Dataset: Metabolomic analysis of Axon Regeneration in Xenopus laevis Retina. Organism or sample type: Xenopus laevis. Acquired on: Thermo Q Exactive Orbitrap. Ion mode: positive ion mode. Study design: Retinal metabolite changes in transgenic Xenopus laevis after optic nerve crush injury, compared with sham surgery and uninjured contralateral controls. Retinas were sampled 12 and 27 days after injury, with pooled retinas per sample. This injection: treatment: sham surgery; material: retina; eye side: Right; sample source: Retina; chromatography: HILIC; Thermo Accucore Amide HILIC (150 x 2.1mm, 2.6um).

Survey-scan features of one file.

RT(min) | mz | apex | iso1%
5.25 | 148.1136 | 1.1e5 | -
5.25 | 260.0435 | 1.1e5 | -
5.25 | 174.1313 | 6.9e4 | -
5.28 | 81.9882 | 5.4e5 | -
5.28 | 104.1176 | 2.5e5 | -
5.28 | 87.7049 | 6.8e4 | -
5.30 | 137.1184 | 8.5e5 | -
5.30 | 173.1280 | 5.6e5 | -
5.30 | 196.0034 | 5.4e5 | -
5.30 | 243.1827 | 4.1e5 | 11
5.30 | 104.1355 | 3.1e5 | -
5.30 | 104.1001 | 2.0e5 | -
5.30 | 200.0225 | 1.6e5 | -
5.30 | 148.1328 | 1.5e5 | -
5.30 | 104.1137 | 1.4e5 | -
5.30 | 138.1248 | 1.3e5 | -
5.30 | 140.1259 | 1.2e5 | -
5.30 | 253.2115 | 9.7e4 | -
5.30 | 115.0502 | 9.0e4 | -
5.32 | 198.0594 | 1.3e5 | -
5.32 | 137.9480 | 1.3e5 | -
5.32 | 226.0234 | 7.1e4 | -
5.33 | 134.0809 | 4.1e5 | -
5.33 | 120.1018 | 4.0e5 | -
5.33 | 207.2062 | 3.6e5 | -
5.33 | 71.0245 | 3.3e5 | -
5.33 | 223.1118 | 1.5e5 | -
5.33 | 112.8957 | 1.3e5 | -
5.33 | 606.2936 | 1.2e5 | -
5.33 | 74.0957 | 1.0e5 | -
5.35 | 100.0871 | 3.8e5 | -
5.35 | 272.9141 | 1.8e5 | -
5.35 | 110.0965 | 1.7e5 | -
5.35 | 114.0913 | 1.6e5 | -
5.35 | 204.9270 | 1.5e5 | -
5.35 | 143.0812 | 1.3e5 | -
5.35 | 136.9399 | 1.1e5 | -
5.35 | 192.0392 | 1.1e5 | -
5.35 | 209.1207 | 9.4e4 | -
5.35 | 124.0755 | 8.7e4 | -
5.35 | 148.0753 | 8.4e4 | -
5.35 | 789.4047 | 7.3e4 | -
5.35 | 266.1143 | 7.3e4 | -
5.37 | 251.9881 | 1.1e5 | -
5.37 | 246.9115 | 8.4e4 | -
5.37 | 220.2054 | 7.8e4 | -
5.37 | 96.0576 | 6.8e4 | -
5.39 | 106.1138 | 4.8e5 | -
5.39 | 182.0855 | 4.3e5 | -
5.39 | 120.9661 | 4.2e5 | -
5.39 | 122.9244 | 3.5e5 | -
5.39 | 176.0654 | 3.1e5 | -
5.39 | 190.9114 | 1.7e5 | -
5.39 | 210.0496 | 1.6e5 | -
5.39 | 180.9869 | 1.0e5 | -
5.39 | 294.9379 | 1.0e5 | -
5.39 | 106.1076 | 8.0e4 | -
5.39 | 87.7069 | 7.4e4 | -
5.40 | 123.0143 | 1.1e5 | -
5.40 | 232.8959 | 9.5e4 | -
5.44 | 208.1174 | 6.4e5 | -
5.44 | 238.1277 | 2.9e5 | -
5.44 | 115.1229 | 1.7e5 | -
5.44 | 240.1434 | 1.3e5 | -
5.44 | 406.9301 | 9.3e4 | -
5.44 | 162.1120 | 7.8e4 | -
5.46 | 222.1693 | 7.9e5 | -
5.49 | 202.9687 | 1.3e5 | -
5.49 | 171.0793 | 1.1e5 | -
5.49 | 258.8985 | 1.1e5 | -
5.49 | 219.1234 | 1.0e5 | -
5.49 | 140.0678 | 7.1e4 | -
5.51 | 90.9769 | 8.3e5 | -
5.51 | 158.9636 | 7.4e5 | -
5.51 | 226.9508 | 6.9e5 | -
5.51 | 240.9663 | 6.8e5 | -
5.51 | 265.1109 | 5.7e5 | -
5.51 | 106.9507 | 5.0e5 | -
5.51 | 148.0035 | 5.0e5 | -
5.51 | 188.9531 | 4.7e5 | -
5.51 | 174.9376 | 4.4e5 | -
5.51 | 242.9247 | 4.0e5 | -
5.51 | 256.9402 | 3.3e5 | -
5.51 | 182.0855 | 3.1e5 | -
5.51 | 169.9853 | 3.0e5 | -
5.51 | 186.9949 | 3.0e5 | -
5.51 | 254.9819 | 2.7e5 | -
5.51 | 211.0117 | 2.7e5 | -
5.51 | 185.9593 | 2.6e5 | -
5.51 | 199.9901 | 2.5e5 | -
5.51 | 214.0056 | 2.5e5 | -
5.51 | 112.0757 | 2.1e5 | -
5.51 | 147.9767 | 1.8e5 | -
5.51 | 163.9773 | 1.8e5 | -
5.51 | 164.1277 | 1.7e5 | -
5.51 | 324.9274 | 1.7e5 | -
5.51 | 135.0026 | 1.7e5 | -
5.51 | 270.9558 | 1.7e5 | -
5.51 | 189.0299 | 1.6e5 | -
5.51 | 338.9430 | 1.4e5 | -
5.51 | 198.0594 | 1.3e5 | -
5.51 | 156.0417 | 1.3e5 | -
5.51 | 119.0896 | 1.2e5 | -
5.51 | 271.1297 | 1.2e5 | -
5.51 | 217.0918 | 1.0e5 | -
5.51 | 253.9464 | 1.0e5 | -
5.51 | 176.0289 | 9.4e4 | -
5.51 | 138.0546 | 8.9e4 | -
5.51 | 206.0394 | 8.0e4 | -
5.51 | 105.9538 | 7.5e4 | -
5.51 | 319.9753 | 7.3e4 | -
5.53 | 308.9535 | 2.6e5 | -
5.53 | 322.9691 | 2.0e5 | -
5.53 | 108.0808 | 2.0e5 | -
5.53 | 237.9725 | 1.3e5 | -
5.53 | 390.9562 | 1.3e5 | -
5.53 | 376.9407 | 1.3e5 | -
5.53 | 310.9118 | 9.3e4 | -
5.53 | 428.2664 | 7.3e4 | -
5.54 | 79.0295 | 1.5e5 | -
5.54 | 104.1262 | 7.3e4 | -
5.54 | 165.1117 | 6.9e4 | -
5.58 | 96.9220 | 3.3e5 | -
5.58 | 592.2627 | 2.3e5 | -
5.58 | 163.0004 | 1.9e5 | -
5.60 | 732.5518 | 4.0e5 | 41
5.60 | 760.5829 | 3.4e5 | -
5.60 | 806.5670 | 2.7e5 | 41
5.60 | 118.0651 | 1.9e5 | -
5.60 | 360.3612 | 1.7e5 | -
5.60 | 498.3443 | 1.3e5 | -
5.60 | 164.1430 | 1.1e5 | -
5.61 | 122.0963 | 5.3e5 | -
5.61 | 223.1726 | 1.0e5 | -
5.61 | 150.0910 | 9.7e4 | -
5.61 | 503.2581 | 7.4e4 | -
5.63 | 123.0682 | 8.2e4 | -
5.65 | 182.1899 | 2.8e5 | -
5.65 | 104.1184 | 1.7e5 | -
5.65 | 560.3094 | 1.6e5 | -
5.65 | 546.3536 | 1.4e5 | -
5.65 | 626.3909 | 1.3e5 | -
5.65 | 140.1066 | 1.2e5 | -
5.65 | 384.1769 | 1.1e5 | -
5.65 | 352.1815 | 1.1e5 | -
5.65 | 126.0912 | 1.0e5 | -
5.65 | 154.1222 | 9.4e4 | -
5.65 | 296.2422 | 8.9e4 | -
5.65 | 208.1538 | 8.8e4 | -
5.65 | 270.3146 | 8.6e4 | -
5.67 | 219.1486 | 8.2e5 | -
5.67 | 548.2730 | 8.0e5 | 39
5.67 | 323.2239 | 7.9e5 | -
5.67 | 250.2005 | 7.2e5 | 13
5.67 | 332.3300 | 7.2e5 | 18
5.67 | 121.9743 | 7.1e5 | -
5.67 | 256.2990 | 6.8e5 | 21
5.67 | 158.1535 | 6.3e5 | 11
5.67 | 116.1070 | 6.0e5 | -
5.67 | 301.2840 | 5.9e5 | 19
5.67 | 304.2988 | 5.7e5 | 19
5.67 | 215.1248 | 5.3e5 | 10
5.67 | 205.0966 | 5.1e5 | -
5.67 | 518.3202 | 5.0e5 | 20
5.67 | 337.1452 | 5.0e5 | -
5.67 | 542.2861 | 5.0e5 | -
5.67 | 241.0488 | 4.9e5 | -
5.67 | 422.1924 | 4.8e5 | 20
5.67 | 412.2081 | 4.7e5 | -
5.67 | 200.9960 | 4.7e5 | -
5.67 | 520.3383 | 4.7e5 | 34
5.67 | 606.2938 | 4.6e5 | 32
5.67 | 217.1040 | 4.5e5 | -
5.67 | 135.0914 | 4.4e5 | -
5.67 | 175.0009 | 4.4e5 | -
5.67 | 273.1663 | 4.3e5 | -
5.67 | 154.0719 | 4.3e5 | -
5.67 | 516.3047 | 3.9e5 | -
5.67 | 182.0807 | 3.9e5 | -
5.67 | 462.2236 | 3.7e5 | -
5.67 | 502.2913 | 3.7e5 | -
5.67 | 502.2548 | 3.7e5 | -
5.67 | 298.3095 | 3.7e5 | 21
5.67 | 382.1612 | 3.7e5 | 16
5.67 | 329.3152 | 3.6e5 | 17
5.67 | 130.1588 | 3.5e5 | -
5.67 | 196.2054 | 3.3e5 | -
5.67 | 237.0297 | 3.3e5 | -
5.67 | 225.0714 | 3.2e5 | -
5.67 | 114.1277 | 3.1e5 | -
5.67 | 205.0788 | 3.1e5 | -
5.67 | 500.2756 | 3.0e5 | -
5.67 | 159.0273 | 3.0e5 | -
5.67 | 248.2212 | 2.9e5 | -
5.67 | 570.3540 | 2.8e5 | 42
5.67 | 165.0505 | 2.8e5 | -
5.67 | 151.0961 | 2.7e5 | -
5.67 | 139.1226 | 2.6e5 | -
5.67 | 240.1798 | 2.6e5 | -
5.67 | 114.0662 | 2.6e5 | -
